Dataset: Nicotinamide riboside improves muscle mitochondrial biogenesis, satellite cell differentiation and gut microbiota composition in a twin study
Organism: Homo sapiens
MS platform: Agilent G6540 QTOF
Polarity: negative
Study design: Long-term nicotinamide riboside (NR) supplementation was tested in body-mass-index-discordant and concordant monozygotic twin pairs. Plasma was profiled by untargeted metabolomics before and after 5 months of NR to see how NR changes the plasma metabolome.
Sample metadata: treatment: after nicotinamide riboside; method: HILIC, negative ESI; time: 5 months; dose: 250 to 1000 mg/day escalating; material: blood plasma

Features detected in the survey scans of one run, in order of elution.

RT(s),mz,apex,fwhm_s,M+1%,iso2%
290,528.996,8.3e2,21,-,-
290,478.996,8.2e2,21,-,-
290,646.856,8.2e2,10,-,-
290,432.994,9.9e2,11,-,-
290,490.994,9.4e2,20,-,-
290,630.998,8.6e2,13,-,-
291,629.000,8.4e2,13,-,-
292,264.992,1.2e3,14,-,-
292,344.982,1.1e3,13,-,-
292,586.997,9.0e2,14,-,-
292,604.997,8.3e2,4,-,-
293,326.990,1.2e3,15,-,-
293,350.991,1.1e3,20,-,-
293,356.996,1.1e3,12,-,-
293,296.997,8.3e2,21,-,-
293,464.999,1.1e3,21,-,-
293,390.996,9.7e2,17,-,-
293,330.980,8.6e2,5,-,-
294,537.001,1.1e3,9,-,-
294,488.991,8.2e2,9,-,-
295,420.994,9.3e2,9,-,-
295,438.990,8.9e2,8,-,-
295,486.997,8.4e2,17,-,-
295,324.983,1.0e3,3,-,-
295,501.000,9.5e2,7,-,-
295,456.990,9.0e2,7,-,-
295,394.989,8.9e2,5,-,-
296,704.998,1.1e3,12,-,-
296,446.998,9.0e2,24,-,-
296,458.995,8.4e2,10,-,-
296,332.997,8.4e2,9,-,-
296,186.104,1.0e3,40,-,-
296,396.991,8.6e2,15,-,-
297,250.993,8.2e2,29,-,-
298,422.996,9.8e2,4,-,-
298,638.998,9.2e2,15,-,-
298,565.002,8.8e2,8,-,-
298,470.994,8.9e2,20,-,-
298,449.000,8.2e2,4,-,-
299,389.001,9.3e2,8,-,-
299,423.003,9.3e2,3,-,-
299,226.995,1.1e3,13,-,-
299,547.000,1.0e3,13,-,-
299,623.001,9.6e2,20,-,-
299,384.990,8.9e2,14,-,-
299,506.993,8.9e2,43,-,-
300,264.992,1.3e3,12,-,-
300,376.990,1.1e3,30,-,-
300,280.981,1.0e3,6,-,-
300,899.005,9.7e2,7,-,-
300,388.993,9.6e2,4,-,-
300,588.995,9.4e2,8,-,-
300,576.989,9.2e2,14,-,-
300,556.990,8.8e2,13,-,-
300,848.999,8.2e2,29,-,-
301,206.103,1.3e3,4,-,-
301,482.999,9.7e2,9,-,-
301,605.002,9.4e2,10,-,-
301,426.995,9.0e2,17,-,-
301,616.996,8.9e2,9,-,-
301,386.993,8.6e2,7,-,-
301,733.004,8.6e2,14,-,-
301,247.001,8.2e2,7,-,-
301,346.992,1.2e3,2,-,-
301,568.999,1.1e3,10,-,-
301,566.997,1.0e3,15,-,-
301,382.999,9.9e2,7,-,-
301,306.998,9.9e2,11,-,-
301,394.981,9.6e2,10,-,-
301,452.995,9.6e2,31,-,-
301,456.993,8.7e2,5,-,-
301,612.994,8.4e2,13,-,-
301,564.993,8.3e2,10,-,-
302,406.992,1.2e3,9,-,-
302,462.998,9.5e2,8,-,-
302,505.001,9.3e2,38,-,-
302,478.989,8.5e2,4,-,-
302,518.998,8.5e2,7,-,-
302,559.000,8.3e2,5,-,-
303,454.997,1.1e3,30,-,-
303,316.948,1.1e3,18,-,-
303,619.002,9.8e2,20,-,-
303,573.000,8.7e2,23,-,-
303,597.003,8.4e2,12,-,-
303,258.999,8.2e2,6,-,-
303,416.997,9.6e2,13,-,-
303,452.926,8.8e2,4,-,-
303,288.993,8.2e2,15,-,-
304,703.002,8.2e2,13,-,-
304,625.000,8.4e2,35,-,-
305,582.998,9.2e2,37,-,-
306,488.998,8.7e2,6,-,-
307,374.989,1.3e3,4,-,-
307,280.985,9.2e2,3,-,-
307,537.002,8.3e2,4,-,-
308,604.998,9.2e2,15,-,-
308,380.999,8.9e2,4,-,-
309,710.997,9.7e2,3,-,-
309,456.998,9.8e2,7,-,-
310,555.005,9.0e2,6,-,-
310,430.998,8.9e2,9,-,-
310,474.993,8.6e2,33,-,-
310,565.003,8.4e2,7,-,-
310,523.004,8.2e2,6,-,-
310,444.984,1.1e3,9,-,-
310,478.995,1.0e3,9,-,-
310,302.990,1.0e3,9,-,-
310,781.016,9.5e2,6,-,-
310,679.002,9.0e2,31,-,-
310,192.991,8.6e2,21,-,-
310,615.000,8.4e2,17,-,-
310,212.995,8.3e2,9,-,-
311,394.985,1.1e3,28,-,-
311,362.988,1.0e3,6,-,-
311,332.998,9.4e2,20,-,-
311,701.001,9.4e2,11,-,-
311,256.988,8.9e2,8,-,-
311,608.992,8.3e2,4,-,-
312,350.993,1.1e3,13,-,-
312,344.988,1.0e3,7,-,-
312,711.003,9.9e2,20,-,-
312,585.005,8.9e2,8,-,-
312,558.993,8.9e2,10,-,-
312,518.991,8.8e2,13,-,-
312,580.993,8.2e2,9,-,-
313,391.000,1.3e3,24,-,-
313,420.998,9.5e2,38,-,-
313,508.990,9.0e2,9,-,-
313,655.003,8.8e2,7,-,-
313,546.996,8.3e2,6,-,-
313,402.996,8.3e2,12,-,-
314,374.993,1.2e3,7,-,-
314,482.995,1.2e3,13,-,-
314,502.997,9.8e2,56,-,-
314,436.994,8.7e2,4,-,-
314,652.999,8.7e2,40,-,-
314,418.993,1.3e3,18,-,-
314,424.995,9.3e2,7,-,-
314,656.999,8.8e2,10,-,-
314,346.996,8.7e2,3,-,-
314,360.991,8.6e2,6,-,-
314,632.999,8.4e2,26,-,-
315,458.990,1.2e3,15,-,-
315,510.995,1.2e3,9,-,-
315,544.991,1.1e3,20,-,-
315,659.000,1.0e3,19,-,-
315,292.986,1.0e3,13,-,-
315,682.998,9.7e2,7,-,-
315,564.997,9.6e2,18,-,-
315,672.998,9.2e2,13,-,-
315,630.999,9.1e2,22,-,-
315,486.999,8.9e2,10,-,-
315,854.995,8.8e2,4,-,-
315,465.000,8.7e2,3,-,-
315,440.995,1.2e3,57,-,-
315,321.001,1.1e3,14,-,-
315,500.994,1.1e3,18,-,-
315,596.998,1.1e3,10,-,-
315,499.001,1.0e3,15,-,-
315,590.998,9.2e2,24,-,-
315,396.998,9.1e2,9,-,-
315,758.995,8.6e2,6,-,-
315,463.001,8.5e2,4,-,-
315,494.989,8.4e2,6,-,-
316,368.993,1.2e3,29,-,-
316,340.999,1.2e3,32,-,-
316,438.998,1.1e3,32,-,-
316,105.019,1.1e3,17,-,-
316,609.001,9.8e2,23,-,-
316,318.988,9.5e2,7,-,-
316,514.995,9.5e2,6,-,-
316,455.002,9.2e2,16,-,-
316,586.999,9.1e2,16,-,-
316,771.010,8.7e2,6,-,-
317,370.996,1.0e3,6,-,-
317,689.000,8.5e2,53,-,-
317,448.995,8.3e2,5,-,-
317,336.993,1.3e3,16,-,-
317,352.990,1.2e3,10,-,-
317,490.996,1.0e3,21,-,-
317,118.993,9.2e2,18,-,-
317,634.998,8.8e2,14,-,-
317,660.998,8.7e2,24,-,-
317,662.999,8.5e2,49,-,-
317,398.999,8.4e2,6,-,-
317,284.997,8.3e2,15,-,-
318,416.998,1.3e3,10,-,-
318,306.997,1.3e3,21,-,-
318,230.986,1.2e3,21,-,-
318,192.991,1.0e3,16,-,-
318,430.992,9.3e2,45,-,-
318,524.998,9.0e2,15,-,-
318,584.993,8.7e2,17,-,-
318,131.035,8.3e2,15,-,-
318,143.035,1.1e3,10,-,-
318,168.989,1.1e3,6,-,-
318,304.988,1.1e3,9,-,-
318,480.991,1.0e3,12,-,-
318,450.997,1.0e3,25,-,-
318,476.994,9.2e2,29,-,-
318,274.993,8.3e2,24,-,-
319,130.993,1.1e3,23,-,-
319,516.993,1.0e3,7,-,-
319,508.998,9.4e2,6,-,-
319,449.003,9.1e2,6,-,-
319,610.999,8.8e2,9,-,-
319,694.981,8.2e2,4,-,-
320,468.994,1.2e3,15,-,-
320,406.995,9.7e2,12,-,-
320,558.988,9.3e2,6,-,-
320,424.989,8.9e2,23,-,-
320,262.992,9.8e2,26,-,-
320,544.980,9.6e2,6,-,-
320,484.995,9.3e2,24,-,-
320,715.004,8.5e2,7,-,-
320,550.996,8.2e2,19,-,-
320,436.998,8.2e2,6,-,-
321,325.055,1.3e3,13,-,-
321,259.001,1.3e3,10,-,-
321,530.994,1.0e3,13,-,-
321,569.003,9.7e2,14,-,-
321,240.992,8.9e2,13,-,-
321,520.991,8.6e2,9,-,-
321,540.989,8.4e2,3,-,-
321,620.999,8.2e2,22,-,-
321,423.004,1.2e3,6,-,-
321,505.006,1.1e3,5,-,-
321,354.995,9.2e2,9,-,-
321,794.990,8.4e2,8,-,-
321,618.999,8.3e2,26,-,-
322,180.988,1.3e3,21,-,-
322,426.988,1.1e3,23,-,-
322,422.998,1.1e3,19,-,-
322,470.996,1.0e3,18,-,-
322,350.995,1.0e3,10,-,-
322,176.998,9.6e2,19,-,-
322,592.998,8.3e2,5,-,-
322,528.996,8.3e2,13,-,-
323,404.996,9.1e2,7,-,-
323,400.996,1.2e3,29,-,-
323,486.999,9.9e2,12,-,-
323,637.002,9.4e2,57,-,-
323,601.005,9.3e2,7,-,-
323,669.008,8.9e2,10,-,-
323,488.994,8.5e2,16,-,-
324,224.998,1.1e3,9,-,-
324,280.985,1.0e3,14,-,-
324,666.998,9.3e2,10,-,-
324,696.999,8.9e2,10,-,-
324,436.992,8.6e2,5,-,-
324,540.998,8.6e2,20,-,-
325,456.999,8.9e2,8,-,-
325,396.992,8.8e2,7,-,-
325,805.003,8.7e2,14,-,-
325,576.997,8.6e2,17,-,-
325,444.986,8.4e2,7,-,-
325,526.983,8.4e2,7,-,-
325,769.000,8.3e2,9,-,-
325,312.989,8.3e2,15,-,-
325,226.065,1.3e3,18,-,-
325,504.998,9.8e2,13,-,-
325,452.994,9.3e2,9,-,-
325,102.956,9.0e2,7,-,-
325,622.999,8.9e2,18,-,-
325,212.993,8.8e2,6,-,-
325,417.000,8.7e2,7,-,-
325,362.992,8.6e2,20,-,-
326,292.990,1.2e3,7,-,-
326,101.024,1.1e3,6,-,-
326,500.993,9.7e2,10,-,-
326,480.994,9.6e2,10,-,-
326,61.988,9.4e2,13,-,-
326,512.996,9.3e2,15,-,-
326,582.998,8.9e2,36,-,-
326,639.002,8.5e2,10,-,-
326,494.989,8.4e2,5,-,-
326,59.014,1.2e3,16,-,-
326,218.989,1.2e3,7,-,-
326,386.990,1.2e3,24,-,-
326,275.058,1.1e3,18,-,-
326,432.997,1.1e3,87,-,-
326,605.000,9.6e2,12,-,-
326,380.997,9.4e2,9,-,-
326,508.989,9.4e2,7,-,-
326,71.014,9.1e2,15,-,-
327,324.992,1.3e3,28,-,-
327,538.994,1.2e3,7,-,-
327,258.999,1.2e3,6,-,-
327,467.000,1.0e3,10,-,-
327,534.998,8.6e2,23,-,-
327,482.997,8.6e2,21,-,-
327,252.990,8.5e2,12,-,-
327,536.995,8.2e2,8,-,-
327,726.993,8.2e2,4,-,-
328,341.003,1.2e3,8,-,-
328,334.994,9.1e2,18,-,-
328,563.000,8.9e2,7,-,-
328,338.997,8.6e2,11,-,-
328,378.996,8.2e2,7,-,-
329,134.865,9.7e2,29,-,-
329,322.994,9.4e2,11,-,-
329,516.999,8.5e2,19,-,-
330,350.993,8.2e2,7,-,-
331,542.999,1.1e3,13,-,-
331,506.993,9.7e2,5,-,-
331,406.993,9.0e2,9,-,-
331,699.000,8.9e2,24,-,-
331,488.999,1.1e3,10,-,-
331,565.001,8.7e2,8,-,-
331,388.991,8.2e2,6,-,-
332,611.005,8.9e2,5,-,-
332,594.997,9.1e2,16,-,-
333,508.996,8.7e2,16,-,-
333,302.990,8.2e2,16,-,-
334,600.997,8.4e2,10,-,-
334,508.986,1.0e3,6,-,-
334,438.997,9.2e2,34,-,-
336,534.991,8.8e2,8,-,-
337,318.983,8.8e2,7,-,-
338,384.936,1.3e3,4,-,-
338,308.997,1.1e3,40,-,-
339,526.993,8.7e2,9,-,-
340,350.991,1.0e3,12,-,-
340,242.988,8.5e2,8,-,-
340,392.990,8.5e2,7,-,-
341,516.991,8.2e2,4,-,-
342,490.996,1.2e3,46,-,-
342,256.988,9.2e2,5,-,-
342,654.997,8.5e2,17,-,-
342,614.994,8.2e2,7,-,-
342,558.997,9.3e2,14,-,-
342,384.991,8.9e2,8,-,-
342,669.008,8.2e2,4,-,-
343,296.997,8.9e2,17,-,-
343,518.997,8.5e2,8,-,-
343,354.993,1.1e3,13,-,-
343,496.994,8.8e2,21,-,-
344,294.985,1.2e3,19,-,-
344,352.989,1.0e3,8,-,-
344,472.994,9.9e2,2,-,-
344,498.998,9.1e2,25,-,-
344,555.001,8.7e2,15,-,-
344,640.998,8.4e2,37,-,-
345,284.995,9.0e2,6,-,-
345,259.001,1.0e3,4,-,-
345,663.001,9.1e2,6,-,-
345,679.001,8.5e2,22,-,-
346,741.011,9.8e2,8,-,-
346,314.991,9.1e2,17,-,-
346,306.998,8.9e2,36,-,-
346,360.992,8.7e2,23,-,-
346,505.005,8.6e2,16,-,-
346,617.001,8.4e2,6,-,-
347,428.994,8.7e2,11,-,-
347,356.996,1.2e3,46,-,-
347,458.992,1.0e3,29,-,-
347,430.997,1.0e3,7,-,-
347,592.998,9.7e2,6,-,-
347,414.992,9.6e2,6,-,-
347,661.002,9.4e2,24,-,-
347,398.998,9.2e2,5,-,-
347,304.992,8.9e2,5,-,-
347,404.998,8.7e2,23,-,-
347,403.000,8.4e2,13,-,-
348,455.000,1.2e3,14,-,-
348,560.998,1.0e3,15,-,-
348,392.994,1.0e3,13,-,-
348,630.999,1.0e3,6,-,-
348,534.999,9.8e2,10,-,-
348,514.995,9.1e2,17,-,-
348,613.001,9.1e2,4,-,-
348,576.994,9.0e2,7,-,-
348,342.987,8.9e2,7,-,-
348,544.993,8.8e2,18,-,-
348,315.040,8.8e2,5,-,-
348,701.005,8.8e2,5,-,-
348,715.002,8.7e2,16,-,-
348,731.002,8.4e2,15,-,-
348,470.999,8.4e2,7,-,-
348,556.995,1.2e3,6,-,-
348,274.996,1.0e3,4,-,-
348,567.001,1.0e3,34,-,-
348,486.998,9.8e2,12,-,-
348,388.993,9.7e2,15,-,-
348,394.986,9.2e2,7,-,-
348,493.000,9.1e2,6,-,-
348,384.997,8.8e2,9,-,-
348,610.996,8.5e2,17,-,-
348,595.000,8.4e2,4,-,-
348,672.999,8.3e2,23,-,-
349,446.990,9.1e2,7,-,-
349,615.004,8.9e2,5,-,-
349,516.996,8.5e2,18,-,-
350,368.990,9.2e2,18,-,-
350,180.973,8.6e2,4,-,-
350,623.003,8.6e2,12,-,-
350,644.993,8.5e2,11,-,-
350,550.998,1.0e3,16,-,-
350,280.985,1.0e3,27,-,-
351,484.994,9.6e2,19,-,-
